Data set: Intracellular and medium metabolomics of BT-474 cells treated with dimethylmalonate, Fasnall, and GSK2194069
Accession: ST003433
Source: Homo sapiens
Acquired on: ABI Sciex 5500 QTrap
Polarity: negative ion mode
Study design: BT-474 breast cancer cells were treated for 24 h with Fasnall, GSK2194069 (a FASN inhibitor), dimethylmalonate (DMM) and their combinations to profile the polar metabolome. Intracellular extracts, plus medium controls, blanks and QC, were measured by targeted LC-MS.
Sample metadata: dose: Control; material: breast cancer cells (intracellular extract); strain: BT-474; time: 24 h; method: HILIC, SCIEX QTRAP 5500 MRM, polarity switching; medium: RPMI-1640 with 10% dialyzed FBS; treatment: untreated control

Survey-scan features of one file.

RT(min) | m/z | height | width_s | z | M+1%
0.91 | 253.217 | 1.2e3 | 8 | - | -
1.27 | 78.960 | 1.6e2 | 9 | - | -
1.49 | 143.108 | 1.8e5 | 10 | - | -
1.58 | 255.230 | 6.5e5 | 16 | - | -
1.58 | 253.217 | 9.9e4 | 25 | - | -
1.58 | 227.202 | 4.4e4 | 22 | - | -
1.58 | 269.249 | 2.7e4 | 21 | - | -
1.61 | 78.960 | 3.5e3 | 9 | - | -
1.63 | 93.035 | 1.7e5 | 6 | - | -
1.63 | 195.045 | 1.5e5 | 5 | - | -
1.63 | 78.960 | 4.6e3 | 6 | - | -
1.63 | 78.960 | 2.8e3 | 13 | - | -
1.68 | 88.052 | 3.9e4 | 13 | - | -
2.59 | 59.014 | 9.4e5 | 120 | - | -
2.74 | 93.035 | 4.6e5 | 7 | - | -
2.74 | 195.045 | 3.9e5 | 7 | - | -
2.76 | 73.030 | 1.4e6 | 7 | - | -
2.76 | 88.052 | 1.1e6 | 5 | - | -
2.79 | 78.960 | 1.1e4 | 7 | - | -
2.79 | 78.960 | 1.1e4 | 7 | - | -
2.82 | 78.960 | 7.7e3 | 10 | - | -
2.99 | 71.014 | 7.0e4 | 16 | - | -
3.03 | 87.009 | 4.5e4 | 18 | - | -
3.55 | 78.960 | 8.1e2 | 15 | - | -
3.79 | 147.045 | 5.6e5 | 19 | - | -
4.17 | 78.960 | 4.9e2 | 7 | - | -
4.21 | 78.960 | 2.2e3 | 8 | - | -
4.27 | 78.960 | 2.5e3 | 6 | - | -
4.27 | 408.011 | 1.7e3 | 12 | - | -
4.65 | 78.960 | 2.4e4 | 10 | - | -
4.65 | 408.011 | 1.5e4 | 11 | - | -
4.71 | 78.960 | 2.3e4 | 10 | - | -
4.83 | 78.960 | 3.6e4 | 5 | - | -
4.83 | 408.011 | 4.1e3 | 8 | - | -
4.96 | 78.960 | 1.4e5 | 8 | - | -
4.99 | 408.011 | 2.2e3 | 11 | - | -
5.01 | 78.960 | 1.4e5 | 10 | - | -
5.03 | 78.960 | 1.1e5 | 6 | - | -
5.13 | 408.011 | 2.1e3 | 12 | - | -
5.15 | 78.960 | 1.3e4 | 6 | - | -
5.18 | 87.009 | 2.0e5 | 22 | - | -
5.38 | 78.960 | 1.6e4 | 4 | - | -
5.38 | 408.011 | 1.5e4 | 8 | - | -
5.43 | 78.960 | 4.9e4 | 6 | - | -
5.46 | 78.960 | 7.0e4 | 6 | - | -
5.48 | 78.960 | 9.8e4 | 6 | - | -
5.48 | 408.011 | 6.0e4 | 12 | - | -
5.51 | 408.011 | 6.2e4 | 8 | - | -
5.53 | 78.960 | 1.0e5 | 5 | - | -
5.56 | 78.960 | 9.6e4 | 4 | - | -
5.58 | 408.011 | 5.8e2 | 9 | - | -
5.61 | 78.960 | 7.5e4 | 6 | - | -
5.63 | 408.011 | 3.7e4 | 6 | - | -
5.68 | 408.011 | 1.4e4 | 6 | - | -
5.71 | 78.960 | 2.2e4 | 7 | - | -
5.78 | 78.960 | 1.1e4 | 6 | - | -
5.83 | 78.960 | 7.6e3 | 6 | - | -
5.90 | 73.033 | 3.8e4 | 25 | - | -
5.90 | 408.011 | 3.1e3 | 6 | - | -
5.93 | 120.012 | 1.7e4 | 16 | - | -
5.99 | 78.960 | 6.0e3 | 5 | - | -
6.01 | 78.960 | 6.1e3 | 10 | - | -
6.01 | 408.011 | 3.1e3 | 14 | - | -
6.04 | 408.011 | 5.4e3 | 7 | - | -
6.04 | 408.011 | 4.1e3 | 9 | - | -
6.07 | 272.900 | 6.1e5 | 12 | - | -
6.07 | 78.960 | 4.7e4 | 10 | - | -
6.10 | 78.960 | 4.5e4 | 12 | - | -
6.10 | 408.011 | 8.9e3 | 9 | - | -
6.16 | 88.040 | 3.0e5 | 5 | - | -
6.16 | 78.960 | 2.8e4 | 7 | - | -
6.19 | 87.009 | 6.2e4 | 13 | - | -
6.19 | 78.960 | 4.4e4 | 7 | - | -
6.19 | 408.011 | 4.0e4 | 11 | - | -
6.19 | 78.960 | 1.3e4 | 7 | - | -
6.25 | 78.960 | 7.3e4 | 5 | - | -
6.28 | 88.040 | 2.2e6 | 9 | - | -
6.28 | 78.960 | 6.8e4 | 9 | - | -
6.31 | 78.960 | 6.9e4 | 9 | - | -
6.31 | 408.011 | 3.5e4 | 9 | - | -
6.34 | 102.056 | 9.6e6 | 14 | - | -
6.34 | 128.035 | 4.6e6 | 10 | - | -
6.34 | 408.011 | 2.8e4 | 5 | - | -
6.37 | 78.960 | 4.3e4 | 7 | - | -
6.39 | 408.011 | 1.4e4 | 5 | - | -
6.42 | 78.960 | 1.8e4 | 5 | - | -
6.45 | 79.957 | 8.1e6 | 12 | - | -
6.51 | 78.960 | 7.9e3 | 5 | - | -
6.54 | 88.040 | 3.1e6 | 7 | - | -
6.54 | 78.960 | 7.2e3 | 5 | - | -
6.54 | 408.011 | 2.4e3 | 9 | - | -
6.57 | 115.004 | 9.7e5 | 9 | - | -
6.60 | 88.040 | 3.4e6 | 10 | - | -
6.71 | 71.014 | 3.1e4 | 7 | - | -
6.71 | 78.960 | 3.9e3 | 7 | - | -
6.78 | 115.004 | 1.1e5 | 7 | - | -
6.78 | 78.960 | 3.8e3 | 7 | - | -
6.81 | 73.033 | 3.7e5 | 13 | - | -
6.81 | 99.009 | 5.0e4 | 13 | - | -
6.87 | 78.960 | 2.3e3 | 7 | - | -
6.90 | 78.960 | 1.9e3 | 9 | - | -
7.05 | 102.056 | 7.7e4 | 11 | - | -
7.08 | 78.960 | 3.6e3 | 9 | - | -
7.08 | 408.011 | 2.2e3 | 11 | - | -
7.15 | 74.007 | 4.1e3 | 17 | - | -
7.18 | 120.012 | 1.5e4 | 17 | - | -
7.18 | 78.960 | 3.6e3 | 6 | - | -
7.24 | 78.960 | 2.7e3 | 8 | - | -
7.30 | 115.004 | 2.6e6 | 8 | - | -
7.34 | 71.014 | 1.2e6 | 11 | - | -
7.37 | 115.004 | 3.9e6 | 11 | - | -
7.37 | 71.014 | 1.5e6 | 13 | - | -
7.58 | 408.011 | 2.4e3 | 17 | - | -
7.81 | 408.011 | 6.3e3 | 16 | - | -
7.81 | 426.020 | 3.8e3 | 14 | - | -
7.86 | 408.011 | 8.4e3 | 10 | - | -
8.17 | 78.960 | 2.0e3 | 8 | - | -
8.76 | 111.009 | 3.8e6 | 29 | - | -
8.76 | 173.009 | 3.4e5 | 33 | - | -
12.94 | 131.083 | 1.3e6 | 20 | - | -
12.94 | 156.078 | 7.8e4 | 20 | - | -
15.05 | 156.078 | 8.0e1 | 3 | - | -
15.11 | 156.078 | 8.8e1 | 2 | - | -
15.53 | 156.078 | 8.0e1 | 5 | - | -
15.71 | 156.078 | 1.1e2 | 3 | - | -
16.22 | 156.078 | 1.3e2 | 10 | - | -
16.58 | 156.078 | 1.4e2 | 3 | - | -
